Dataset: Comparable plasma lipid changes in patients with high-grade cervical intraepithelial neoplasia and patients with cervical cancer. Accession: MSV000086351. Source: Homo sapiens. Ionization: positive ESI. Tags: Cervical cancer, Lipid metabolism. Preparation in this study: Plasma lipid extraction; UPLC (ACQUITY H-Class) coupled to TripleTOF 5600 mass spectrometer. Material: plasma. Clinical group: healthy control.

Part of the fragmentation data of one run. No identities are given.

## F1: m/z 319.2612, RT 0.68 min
Mass	59.0612	59.0709	235.1618	236.1096	236.1400	236.9418	259.2417	274.9042	319.2632
Abundance	81	81	81	81	81	81	81	163	1000

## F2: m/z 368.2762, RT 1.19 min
Mass	101.0623	130.1554	189.1597	326.1818	351.2365	351.2921	368.2792
Abundance	85	85	85	85	171	37	1000

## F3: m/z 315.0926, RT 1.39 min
Mass	207.0364	223.0642	266.2535	281.0470	297.0872	298.2646	298.2768	298.2890	315.0931
Abundance	238	1000	238	192	332	145	621	621	192

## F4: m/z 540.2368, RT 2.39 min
Mass	482.2976	482.3038	482.3100	482.3224	482.3349
Abundance	174	217	392	1000	608

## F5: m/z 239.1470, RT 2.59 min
Mass	89.0616	133.0830	133.0895	163.0719	177.1082	197.0940	197.1118	239.1457	239.1500
Abundance	180	180	180	88	136	136	88	1000	952

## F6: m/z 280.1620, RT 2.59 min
Mass	149.0211	149.0263	150.0249	150.0301	150.0336	205.0858	206.0865	206.0906	206.0967	280.1648
Abundance	1000	559	957	583	306	207	509	556	302	898

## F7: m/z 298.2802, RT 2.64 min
Mass	59.0687	214.2009	248.2411	256.9602	256.9670	257.0010	257.0327	263.0934	265.2543	266.2470	266.2539	266.2586	268.1617	271.7366	280.1835	282.0502	298.2773	298.2846
Abundance	52	103	160	211	263	52	52	52	52	52	211	211	52	52	52	103	840	1000

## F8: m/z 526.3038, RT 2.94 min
Mass	104.1076	509.3925	509.4052	526.3071
Abundance	93	192	145	1000

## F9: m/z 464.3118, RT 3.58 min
Mass	343.0053	429.0952	431.0789	447.0952	447.1012	447.1131	447.1221	447.1281	447.1340	464.3134
Abundance	98	152	201	152	152	152	250	348	201	1000

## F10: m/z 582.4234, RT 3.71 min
Mass	183.8340	184.0736	524.3344	524.3473	524.3635	524.3732	524.3861	524.3926	582.4186	582.4255
Abundance	93	145	93	192	1000	668	430	145	332	430

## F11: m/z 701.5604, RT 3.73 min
Mass	357.3308	639.9093	640.0451	641.3004	641.7084	657.8538	660.2877	701.5572	701.5684
Abundance	49	49	49	49	49	49	49	1000	500

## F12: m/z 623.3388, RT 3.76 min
Mass	614.9403	615.4309	623.3355
Abundance	508	328	1000
